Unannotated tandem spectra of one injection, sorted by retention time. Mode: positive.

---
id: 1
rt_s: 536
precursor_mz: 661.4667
productMz: [209.0889,284.2899,285.2972,323.3336,326.3780,383.1486,439.2094,467.3681,489.3438,495.2676,496.2620,551.2606,551.3261,661.4675]
rel_int: [17,24,20,19,20,19,63,17,19,100,20,19,25,76]

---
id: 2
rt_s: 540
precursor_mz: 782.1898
productMz: [223.0636,225.0572,299.0611,300.0624,301.0580,355.0689,356.0682,357.0675,358.0671,359.0296,360.0276,361.0258,373.0948,782.1898]
rel_int: [7,5,11,7,9,12,10,18,8,6,6,10,5,100]

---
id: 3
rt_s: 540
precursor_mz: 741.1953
productMz: [149.0478,167.0575,225.0437,239.0949,281.0508,285.0087,299.0611,300.0619,301.0593,344.9750,355.0692,359.0275,360.0293,415.0351]
rel_int: [10,44,25,34,10,10,100,24,14,18,15,52,17,21]

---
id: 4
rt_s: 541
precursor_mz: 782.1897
productMz: [223.0626,225.0483,299.0612,300.0606,301.0582,355.0678,356.0700,357.0662,358.0684,359.0276,360.0297,361.0255,373.0995,782.1895]
rel_int: [10,6,15,8,17,18,17,22,10,6,8,11,6,100]

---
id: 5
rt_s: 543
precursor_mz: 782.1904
productMz: [184.0782,223.0620,224.0707,299.0591,300.0617,301.0583,355.0669,356.0626,357.0726,358.0706,359.0232,360.0300,361.0276,782.1860]
rel_int: [11,19,9,25,12,21,15,14,26,14,10,10,10,100]

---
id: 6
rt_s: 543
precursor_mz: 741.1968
productMz: [149.0510,167.0570,225.0466,239.0963,281.0477,299.0618,300.0628,301.0596,344.9724,355.0693,359.0287,360.0320,361.0216,415.0332]
rel_int: [18,67,29,53,18,100,34,12,18,14,44,16,13,23]

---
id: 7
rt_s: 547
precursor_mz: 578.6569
productMz: [268.3006,270.3161,295.2772,295.3033,296.3293,300.3242,301.3300,310.3109,324.3011,324.3626,326.3761,352.4014,576.6310,578.6616]
rel_int: [9,9,5,7,16,18,7,8,4,20,4,8,8,100]

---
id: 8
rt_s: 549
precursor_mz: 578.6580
productMz: [268.2985,270.3220,282.3168,284.3298,295.3053,296.3309,300.3250,324.3567,326.3765,327.3865,341.3244,352.3951,576.6501,578.6581]
rel_int: [9,8,11,11,7,10,29,13,13,7,7,12,8,100]

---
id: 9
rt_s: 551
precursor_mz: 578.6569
productMz: [239.2392,268.3019,270.3152,282.3298,296.2621,296.3328,297.3365,300.3250,323.3342,324.3531,326.3770,562.6230,576.6600,578.6575]
rel_int: [6,11,17,4,4,16,4,25,4,9,6,6,10,100]

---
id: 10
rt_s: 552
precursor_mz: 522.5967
productMz: [156.1741,225.0412,268.2569,268.3114,270.3199,282.3165,284.2950,312.3507,328.3535,329.3554,356.3860,357.4014,520.5842,522.5956]
rel_int: [1,1,1,2,3,3,1,2,2,2,1,1,2,100]

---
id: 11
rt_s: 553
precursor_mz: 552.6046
productMz: [223.0585,226.2553,272.3098,282.3103,296.3297,297.3395,298.3289,300.3229,338.3708,342.3510,356.3865,534.6019,550.6271,552.6019]
rel_int: [5,5,5,6,77,20,5,11,7,5,11,10,100,87]

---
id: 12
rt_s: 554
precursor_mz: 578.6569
productMz: [267.2697,268.2935,270.3115,282.2809,284.3299,296.3387,300.3252,310.3091,324.3623,326.3744,327.3859,352.3927,576.6334,578.6559]
rel_int: [7,10,16,6,9,20,29,7,14,7,8,8,21,100]

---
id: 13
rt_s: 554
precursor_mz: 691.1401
productMz: [223.0639,224.0657,225.0465,226.0417,227.0455,285.0075,299.0587,300.0622,301.0610,355.0694,356.0733,357.0664,431.0852,691.1380]
rel_int: [14,4,6,6,4,5,12,6,12,9,5,9,3,100]

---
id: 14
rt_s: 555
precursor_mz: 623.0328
productMz: [289.9447,331.9533,351.9611,393.9709,413.9758,415.9723,455.9861,475.9921,477.9887,540.0048,541.0109,558.0172,620.7059,623.0316]
rel_int: [6,9,8,19,13,12,18,22,36,96,11,32,41,100]

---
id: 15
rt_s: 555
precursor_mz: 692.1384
productMz: [95.0928,223.0630,224.0625,225.0532,227.0429,287.0161,299.0607,300.0674,301.0639,355.0717,357.0723,358.0696,359.0620,692.1375]
rel_int: [5,5,5,12,9,6,8,12,6,14,6,5,8,100]

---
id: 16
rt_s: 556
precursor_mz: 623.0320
productMz: [331.9516,351.9603,393.9706,413.9764,415.9716,455.9858,457.9799,475.9928,477.9879,540.0056,541.0091,558.0159,620.7050,623.0309]
rel_int: [10,8,21,12,16,19,8,22,37,100,13,32,36,89]

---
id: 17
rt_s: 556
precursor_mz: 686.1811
productMz: [223.0658,224.0642,225.0412,285.0103,286.0103,299.0614,300.0638,301.0609,303.0208,355.0706,356.0702,359.0290,371.0993,429.0891]
rel_int: [89,22,48,29,14,100,30,15,25,99,44,17,21,13]

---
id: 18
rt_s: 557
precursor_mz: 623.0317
productMz: [289.9415,331.9514,351.9584,393.9706,413.9763,415.9698,455.9867,475.9908,477.9877,540.0052,541.0071,558.0160,620.7062,623.0321]
rel_int: [10,12,9,26,17,16,22,23,45,100,12,35,44,93]

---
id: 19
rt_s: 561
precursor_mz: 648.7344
productMz: [95.0872,125.1371,141.0911,299.2811,323.1945,340.3880,564.6305,606.6461,633.6494,646.5774,646.7198,648.7344]
rel_int: [3,5,3,3,3,4,3,3,3,3,9,100]

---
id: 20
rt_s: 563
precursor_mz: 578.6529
productMz: [268.3007,270.3153,282.2790,282.3202,284.3312,295.2854,296.3279,300.3281,324.2867,324.3664,326.3748,352.3911,576.6404,578.6540]
rel_int: [7,10,5,6,6,5,23,43,4,13,10,8,10,100]

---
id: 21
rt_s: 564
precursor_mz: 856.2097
productMz: [223.0635,299.0630,300.0619,301.0587,355.0683,356.0681,357.0687,358.0684,359.0285,360.0287,361.0260,373.0969,431.0873,856.2087]
rel_int: [8,17,11,11,24,21,30,10,12,8,13,8,8,100]

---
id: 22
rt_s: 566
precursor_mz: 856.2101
productMz: [223.0626,299.0623,301.0617,355.0681,356.0686,357.0665,358.0653,359.0289,360.0243,361.0234,371.0956,372.0971,373.1003,856.2060]
rel_int: [17,26,20,32,18,36,14,15,20,18,11,12,12,100]

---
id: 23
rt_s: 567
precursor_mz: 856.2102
productMz: [223.0663,224.0627,285.0144,299.0630,300.0636,301.0591,355.0673,356.0698,357.0665,359.0296,360.0376,361.0273,375.0775,856.2141]
rel_int: [18,12,13,22,21,17,28,23,47,17,13,16,12,100]

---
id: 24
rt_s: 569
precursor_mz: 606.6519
productMz: [267.2735,296.3319,298.3118,300.3221,323.3316,324.3249,352.3925,354.3676,356.3867,590.6617,591.6844,604.6359,604.6790,606.6553]
rel_int: [5,17,4,10,6,5,23,5,6,10,4,4,8,100]

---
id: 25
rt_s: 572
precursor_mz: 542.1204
productMz: [167.0565,285.3395,299.0644,300.0598,300.3283,301.0632,301.3322,302.0593,303.0525,346.9705,347.9724,538.6211,539.6187,542.1220]
rel_int: [2,2,2,4,7,5,5,6,2,4,2,9,10,100]

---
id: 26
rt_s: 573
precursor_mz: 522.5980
productMz: [149.0485,167.0572,168.0563,225.0414,268.3089,283.0258,299.0592,300.0625,301.0566,302.0672,344.9758,346.9806,356.3855,522.5940]
rel_int: [5,9,4,4,4,4,23,17,15,4,4,9,4,100]

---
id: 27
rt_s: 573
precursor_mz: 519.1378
productMz: [149.0488,167.0581,225.0412,239.0960,240.0979,281.0513,283.0273,299.0632,300.0647,301.0598,344.9765,345.9753,359.0291,415.0361]
rel_int: [32,85,10,20,12,29,17,100,18,15,44,11,12,17]

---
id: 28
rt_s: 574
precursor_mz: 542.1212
productMz: [167.0561,242.0943,256.2550,300.3257,301.0598,301.3351,302.0609,303.0577,347.9724,348.9749,418.0280,538.6191,539.6213,542.1201]
rel_int: [4,2,2,11,7,4,7,2,2,3,3,15,18,100]

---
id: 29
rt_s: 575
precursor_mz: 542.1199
productMz: [123.1175,169.0482,240.1062,300.0549,300.3299,301.0586,301.3313,302.0604,346.9813,538.6191,539.6207,540.5786,540.6187,542.1219]
rel_int: [6,7,6,6,17,6,31,8,9,58,55,7,6,100]

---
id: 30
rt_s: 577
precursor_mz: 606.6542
productMz: [267.2627,282.3113,284.3286,296.3292,298.3156,323.3253,328.3594,340.3898,352.3336,352.3891,353.3962,591.6735,604.6594,606.6570]
rel_int: [6,6,9,16,7,7,7,8,4,18,6,4,8,100]

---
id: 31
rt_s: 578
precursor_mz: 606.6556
productMz: [239.0974,267.2664,282.3123,284.3330,296.3273,297.3309,323.3273,324.3357,328.3567,352.3975,354.3723,356.3858,590.6617,606.6515]
rel_int: [5,14,15,6,20,4,9,9,16,21,4,5,11,100]

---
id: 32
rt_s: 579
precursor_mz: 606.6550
productMz: [267.2675,282.3177,296.3306,297.3297,298.3073,300.3268,323.3323,352.3965,354.3784,590.6705,591.6544,604.4536,604.6785,606.6540]
rel_int: [9,8,16,3,4,6,13,15,5,4,5,7,7,100]

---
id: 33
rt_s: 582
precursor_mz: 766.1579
productMz: [223.0638,224.0680,225.0583,227.0410,287.0056,299.0620,300.0607,301.0586,355.0690,356.0717,357.0662,360.0305,361.0280,766.1610]
rel_int: [32,8,12,8,8,11,11,19,17,12,25,9,9,100]

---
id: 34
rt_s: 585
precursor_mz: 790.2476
productMz: [223.0655,225.0441,237.0798,238.0811,285.0079,299.0616,301.0623,355.0704,356.0699,357.0633,359.0269,360.0350,371.1006,429.0885]
rel_int: [21,19,100,32,28,50,20,77,29,25,71,18,41,21]

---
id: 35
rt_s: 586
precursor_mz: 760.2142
productMz: [167.0568,223.0636,225.0467,239.0946,285.0096,299.0620,300.0611,301.0573,355.0676,356.0683,359.0298,360.0275,415.0330,429.0859]
rel_int: [26,31,28,31,13,100,21,15,32,15,34,22,15,28]

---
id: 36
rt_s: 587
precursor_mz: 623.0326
productMz: [331.9532,351.9580,393.9726,413.9788,415.9684,455.9857,457.9838,475.9920,477.9892,540.0060,541.0074,558.0160,620.7073,623.0312]
rel_int: [16,9,30,13,17,21,7,19,35,100,11,32,100,89]

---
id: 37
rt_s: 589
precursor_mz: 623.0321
productMz: [289.9444,331.9543,351.9598,393.9707,413.9748,415.9749,455.9856,475.9926,477.9868,540.0049,541.0109,558.0164,620.7047,623.0314]
rel_int: [8,14,10,29,17,13,28,24,41,100,15,37,100,97]

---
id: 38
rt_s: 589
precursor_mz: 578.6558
productMz: [267.2646,268.3020,270.3117,282.2767,295.2998,296.3322,300.2930,300.3277,301.3055,324.3672,326.3702,562.6189,576.6401,578.6575]
rel_int: [6,7,5,4,4,8,5,37,5,7,5,5,12,100]

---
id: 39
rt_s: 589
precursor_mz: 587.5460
productMz: [153.1244,261.1052,313.1148,584.5896,587.5470]
rel_int: [4,3,3,5,100]

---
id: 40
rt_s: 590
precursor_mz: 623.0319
productMz: [289.9456,331.9554,351.9579,393.9687,413.9773,415.9712,455.9891,475.9955,477.9887,540.0048,541.0101,558.0164,620.7056,623.0326]
rel_int: [8,16,11,25,19,15,18,22,38,87,13,33,100,82]

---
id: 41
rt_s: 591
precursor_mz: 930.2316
productMz: [223.0645,299.0625,300.0616,355.0700,356.0695,357.0679,358.0681,359.0272,360.0276,361.0279,371.1020,373.0943,431.0879,930.2293]
rel_int: [13,22,12,38,34,44,15,18,14,20,12,17,15,100]

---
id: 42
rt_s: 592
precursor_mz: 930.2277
productMz: [223.0645,299.0624,301.0600,355.0676,356.0692,357.0670,358.0667,359.0296,360.0276,361.0276,371.1006,373.0913,431.0865,930.2256]
rel_int: [13,22,14,39,31,34,16,16,16,19,14,13,12,100]

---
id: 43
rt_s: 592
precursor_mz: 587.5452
productMz: [167.0682,183.0733,210.1116,272.1433,284.2754,284.3257,312.3639,340.4019,419.2338,498.3123,558.0106,587.5461]
rel_int: [3,4,3,3,3,3,3,3,2,2,4,100]

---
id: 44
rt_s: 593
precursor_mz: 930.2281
productMz: [285.0107,298.0833,299.0609,300.0586,301.0601,355.0696,356.0668,357.0672,358.0689,359.0299,360.0305,371.0974,373.0938,930.2338]
rel_int: [16,15,32,19,32,67,30,64,28,36,27,30,38,100]

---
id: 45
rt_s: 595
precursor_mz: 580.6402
productMz: [268.3001,270.3137,271.3186,282.2807,296.3398,299.2998,300.3244,301.3256,324.3710,326.3688,352.4078,562.6190,578.6508,580.6373]
rel_int: [15,7,9,16,11,8,96,31,19,9,9,7,100,95]

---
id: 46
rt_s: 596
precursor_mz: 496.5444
productMz: [274.8080,282.3174,284.3275,300.3248,301.3280]
rel_int: [3,13,4,100,16]

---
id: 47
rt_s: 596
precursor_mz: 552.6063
productMz: [268.2979,272.2977,282.3172,296.3294,297.3344,298.3079,300.3294,301.3260,338.3826,356.3903,357.3907,534.5972,550.6225,552.6053]
rel_int: [5,10,6,31,9,12,10,6,10,16,6,13,100,53]

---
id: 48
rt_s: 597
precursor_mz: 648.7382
productMz: [123.1196,220.1443,298.2694,324.3313,340.3953,586.8876,606.6475,646.7202,648.7360]
rel_int: [3,3,3,7,4,3,4,13,100]

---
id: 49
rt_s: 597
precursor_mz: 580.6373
productMz: [107.0850,268.3000,282.3167,295.2995,296.3245,297.3323,300.3242,301.3345,324.3574,328.3566,352.3867,562.6265,578.6529,580.6354]
rel_int: [5,10,9,6,12,5,57,17,6,8,10,6,100,52]

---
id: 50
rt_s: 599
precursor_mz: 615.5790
productMz: [283.2623,558.0060,570.3951,615.5830]
rel_int: [5,9,6,100]

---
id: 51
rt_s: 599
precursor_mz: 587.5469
productMz: [111.1216,178.1366,296.3261,340.3946,451.2095,585.4375,587.5476]
rel_int: [13,12,12,13,11,12,100]

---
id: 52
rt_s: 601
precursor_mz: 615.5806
productMz: [155.1116,167.0567,239.0942,240.1009,285.0070,287.0078,302.0610,346.9666,356.0645,357.0703,358.0517,419.8345,423.0064,615.5818]
rel_int: [5,6,5,5,5,7,9,6,8,12,5,5,5,100]

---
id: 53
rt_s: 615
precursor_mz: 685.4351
productMz: [685.4354]
rel_int: [100]

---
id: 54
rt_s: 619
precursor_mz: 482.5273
productMz: [310.3500,328.3157,328.3539,329.3611,330.3624,338.3731,356.3859,357.3843,394.4359]
rel_int: [12,5,100,23,4,5,15,8,3]

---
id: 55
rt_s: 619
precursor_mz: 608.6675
productMz: [167.0575,239.0928,267.2627,285.0102,296.3286,297.3290,299.0675,352.3915,353.3935,355.0689,418.9917,590.6480,606.6584,608.6674]
rel_int: [8,14,7,19,28,10,11,25,10,17,7,8,100,89]

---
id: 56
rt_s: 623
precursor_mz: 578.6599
productMz: [268.2969,270.3162,281.2937,282.2786,296.3275,297.3398,299.3061,300.3274,301.3302,324.3634,352.3860,562.6328,576.6431,578.6617]
rel_int: [16,9,17,90,10,9,38,60,15,9,11,7,35,100]

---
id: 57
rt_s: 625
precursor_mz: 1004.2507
productMz: [299.0614,300.0620,355.0695,356.0688,357.0671,359.0274,360.0300,361.0246,371.1030,372.1019,373.0955,429.0871,431.0838,1004.2454]
rel_int: [68,28,90,66,72,40,21,35,28,26,42,27,34,100]

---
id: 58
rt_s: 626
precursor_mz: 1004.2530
productMz: [239.0953,299.0613,300.0607,355.0700,356.0735,357.0655,358.0677,359.0280,360.0221,371.1044,372.0967,373.0966,429.0880,1004.2526]
rel_int: [25,20,26,46,45,33,22,29,21,35,22,20,17,100]

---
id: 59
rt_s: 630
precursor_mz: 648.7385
productMz: [152.1490,261.1384,300.3202,311.1500,311.1820,323.3307,328.3419,340.3396,354.3700,371.1289,381.3946,592.6777,646.7231,648.7363]
rel_int: [4,4,4,3,4,3,4,4,4,3,4,5,12,100]

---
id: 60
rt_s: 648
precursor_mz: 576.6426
productMz: [96.0874,109.1059,218.0861,267.2682,270.3091,282.3145,295.2800,296.3183,300.3294,301.1790,326.3811,469.3312,574.6226,576.6354]
rel_int: [17,19,14,17,29,15,23,26,33,14,42,14,34,100]

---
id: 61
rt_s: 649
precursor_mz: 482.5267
productMz: [244.2656,310.3442,328.3551,329.3623,338.3719,356.3921,357.3896]
rel_int: [4,11,100,20,5,10,4]

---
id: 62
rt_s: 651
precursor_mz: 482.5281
productMz: [310.3466,311.3448,312.3542,328.3562,329.3588,330.3637,356.3860,357.3860]
rel_int: [9,3,4,100,27,5,18,4]

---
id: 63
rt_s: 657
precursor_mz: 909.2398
productMz: [223.0636,225.0419,285.0102,299.0655,300.0594,355.0688,356.0707,357.0609,359.0310,360.0295,371.0971,373.0771,429.0855,445.1111]
rel_int: [33,15,30,55,20,100,35,17,26,18,29,25,30,14]

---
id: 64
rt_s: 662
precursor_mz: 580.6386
productMz: [268.2982,270.3162,282.3159,295.2962,296.3299,300.3249,301.3269,324.3625,338.3786,339.3792,352.3938,563.6373,578.6508,580.6365]
rel_int: [7,6,9,5,21,100,22,21,14,8,8,5,83,63]

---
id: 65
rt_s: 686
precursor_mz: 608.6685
productMz: [267.2645,282.2776,296.3325,299.3067,309.3215,310.3071,311.3157,323.3306,327.3362,328.3547,352.3970,565.5629,606.6552,608.6683]
rel_int: [14,77,26,20,30,61,16,20,33,19,34,20,100,88]

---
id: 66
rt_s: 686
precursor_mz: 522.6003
productMz: [179.0305,243.2925,269.2867,270.3052,286.3335,298.3384,328.3167,328.3540,329.3611,353.1031,356.3825,449.2909,476.0109,522.5956]
rel_int: [5,5,4,4,3,3,3,21,6,3,3,3,4,100]

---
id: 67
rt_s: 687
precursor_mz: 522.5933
productMz: [187.0035,256.3009,270.3151,282.3180,310.3406,328.3559,329.3556,354.9742,356.1776,356.3833,363.1788,407.2127,519.3765,522.5913]
rel_int: [5,5,7,17,18,47,6,5,5,8,5,5,5,100]

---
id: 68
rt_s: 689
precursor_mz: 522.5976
productMz: [198.2187,201.0114,246.8876,270.3085,282.3123,284.3316,328.3539,329.3519,338.3849,356.3864,370.3857,520.2745,522.5944]
rel_int: [4,4,4,6,17,4,40,7,7,6,8,5,100]

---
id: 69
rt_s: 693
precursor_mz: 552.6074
productMz: [100.1121,272.2949,282.3068,296.3333,297.3344,298.3435,300.3293,338.3705,340.3908,356.3897,357.3932,489.9428,550.6279,552.6038]
rel_int: [5,16,5,43,16,9,9,8,7,26,5,5,100,69]

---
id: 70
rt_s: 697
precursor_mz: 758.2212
productMz: [167.0587,225.0439,239.0957,281.0504,299.0623,300.0629,344.9747,355.0706,359.0274,360.0292,361.0239,415.0351,429.0892,503.1076]
rel_int: [45,31,49,15,100,27,12,31,55,18,15,29,12,13]

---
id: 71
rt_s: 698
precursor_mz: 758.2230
productMz: [167.0571,225.0433,239.0950,240.0934,285.0078,299.0601,300.0642,301.0580,355.0704,359.0258,360.0253,361.0257,415.0352,429.0880]
rel_int: [46,27,55,12,13,100,19,13,27,52,20,14,27,17]

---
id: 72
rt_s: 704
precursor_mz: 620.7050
productMz: [284.3314,289.9381,300.3247,331.9506,391.9753,393.9772,415.9709,475.9903,477.9812,540.0073,541.0070,558.0192,618.6873,620.7061]
rel_int: [3,3,5,3,2,4,3,6,5,13,2,2,3,100]

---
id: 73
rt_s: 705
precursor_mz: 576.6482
productMz: [137.0631,239.2317,268.2997,270.3159,285.3383,300.3256,326.3755,433.2491,495.0019,576.6487]
rel_int: [34,46,46,41,33,100,30,31,29,74]

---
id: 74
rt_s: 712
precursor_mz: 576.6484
productMz: [219.1416,239.2309,267.2722,270.3145,271.1175,282.3133,284.3318,294.3142,295.2950,300.3235,323.3278,324.3612,326.3748,401.1973]
rel_int: [23,26,30,100,27,55,37,23,25,93,46,23,55,22]

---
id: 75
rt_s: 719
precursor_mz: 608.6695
productMz: [267.2672,282.3104,296.3304,323.3299,326.3727,328.3584,352.3549,352.3925,353.3911,356.3824,590.6351,606.5714,606.6534,608.6666]
rel_int: [15,9,32,8,7,8,7,36,8,11,7,6,64,100]

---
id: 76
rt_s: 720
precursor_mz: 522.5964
productMz: [191.1050,201.0588,227.0121,251.1250,270.3158,282.3128,311.3035,328.3570,337.1476,338.3904,356.3900,522.5956]
rel_int: [4,4,4,4,7,8,6,26,4,5,9,100]

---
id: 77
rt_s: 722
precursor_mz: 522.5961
productMz: [209.0880,260.9774,272.2933,282.3154,310.3459,328.3632,329.3636,338.3610,339.3770,356.3893,363.9844,522.5956]
rel_int: [5,5,6,11,13,23,5,5,4,5,4,100]

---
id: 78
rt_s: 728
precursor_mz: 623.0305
productMz: [331.9524,351.9559,393.9718,413.9751,415.9745,455.9856,457.9795,475.9930,477.9898,540.0052,541.0110,558.0120,620.7040,623.0339]
rel_int: [14,11,30,17,17,24,9,21,43,100,20,36,58,95]

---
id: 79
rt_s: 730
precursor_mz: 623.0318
productMz: [289.9459,331.9546,351.9611,393.9717,413.9758,415.9709,455.9843,475.9975,477.9894,540.0063,541.0129,558.0207,620.7062,623.0337]
rel_int: [8,9,10,23,14,11,19,15,39,100,12,31,25,79]

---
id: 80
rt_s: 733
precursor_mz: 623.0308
productMz: [226.9511,331.9549,351.9591,393.9727,413.9775,415.9693,455.9850,475.9926,477.9881,540.0050,541.0104,558.0176,620.7086,623.0303]
rel_int: [12,15,11,24,13,17,24,18,48,100,12,35,17,96]

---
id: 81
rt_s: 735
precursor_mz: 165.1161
productMz: [95.0613,96.0721,107.0669,108.0630,122.0762,123.0820,124.0921,125.0696,125.0900,136.0882,137.0798,147.0963,148.0841,163.1045]
rel_int: [4,5,26,7,12,17,100,9,8,4,4,5,16,20]

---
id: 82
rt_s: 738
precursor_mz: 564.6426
productMz: [158.9669,226.9471,229.0471,234.9317,244.8454,256.3020,284.3304,292.8594,501.7361,564.6419]
rel_int: [2,6,2,2,2,2,2,1,2,100]

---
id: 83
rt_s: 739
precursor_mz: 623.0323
productMz: [289.9418,331.9547,351.9608,353.9550,393.9703,413.9765,415.9718,455.9861,475.9934,477.9894,540.0055,541.0059,558.0203,623.0336]
rel_int: [5,10,8,5,19,15,18,16,25,44,100,12,32,94]

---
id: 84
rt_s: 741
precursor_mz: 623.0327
productMz: [289.9446,331.9542,351.9610,393.9698,395.9638,413.9754,415.9731,455.9886,475.9929,477.9883,540.0058,541.0079,558.0175,623.0318]
rel_int: [8,11,11,21,6,17,16,22,23,43,100,11,33,90]

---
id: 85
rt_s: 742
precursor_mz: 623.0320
productMz: [289.9429,331.9536,351.9613,393.9698,413.9756,415.9709,455.9868,457.9855,475.9944,477.9891,540.0054,541.0109,558.0158,623.0325]
rel_int: [6,10,9,24,17,15,21,6,19,38,100,10,34,95]

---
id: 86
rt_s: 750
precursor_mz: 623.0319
productMz: [289.9437,331.9527,351.9598,393.9697,413.9764,415.9719,455.9864,457.9829,475.9923,477.9875,540.0059,541.0093,558.0157,623.0317]
rel_int: [7,11,8,20,13,13,19,7,24,36,100,12,34,86]

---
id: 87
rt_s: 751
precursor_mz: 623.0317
productMz: [289.9448,331.9536,351.9601,393.9708,413.9763,415.9729,455.9875,457.9829,475.9932,477.9896,540.0064,541.0098,558.0168,623.0326]
rel_int: [7,11,9,20,13,14,22,6,23,37,100,12,33,92]

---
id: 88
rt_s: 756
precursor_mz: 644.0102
productMz: [174.9050,191.9538,230.8947,277.1814,282.8865,308.8564,403.6658,426.3399,532.6545,540.0130,542.0015,602.0223,622.0319,644.0120]
rel_int: [5,5,9,6,6,6,5,6,5,6,6,32,10,100]

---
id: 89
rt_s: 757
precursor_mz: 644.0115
productMz: [213.9855,248.9833,251.9406,272.9393,333.0061,393.9670,404.2097,518.0038,540.0053,582.0198,602.0214,603.0174,622.0273,644.0119]
rel_int: [7,7,7,7,7,7,8,8,7,8,57,8,10,100]

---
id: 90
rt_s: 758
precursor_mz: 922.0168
productMz: [157.0029,266.9075,301.1334,602.0132,622.0311,677.9703,695.9797,705.9625,734.6667,748.0237,789.9866,790.5915,802.9970,922.0157]
rel_int: [4,5,4,9,19,6,3,6,4,3,4,4,4,100]

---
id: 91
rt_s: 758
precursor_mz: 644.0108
productMz: [238.9314,246.9065,311.9453,352.9528,365.8930,392.1782,499.7077,516.7572,562.0275,602.0209,603.0271,622.0253,637.9797,644.0085]
rel_int: [8,7,8,7,7,7,9,6,10,51,9,24,9,100]

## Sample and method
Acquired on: maXis
Study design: Fungus gardens of the fungus-growing ant Trachymyrmex septentrionalis were treated with Trichoderma sp. JKS1884 or PBS control or left untreated (dry), with or without ants. Fungus garden and ant extracts were sampled at day 0, 2 and 4 to follow metabolite changes during colonization.
Run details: run type: blank
Project: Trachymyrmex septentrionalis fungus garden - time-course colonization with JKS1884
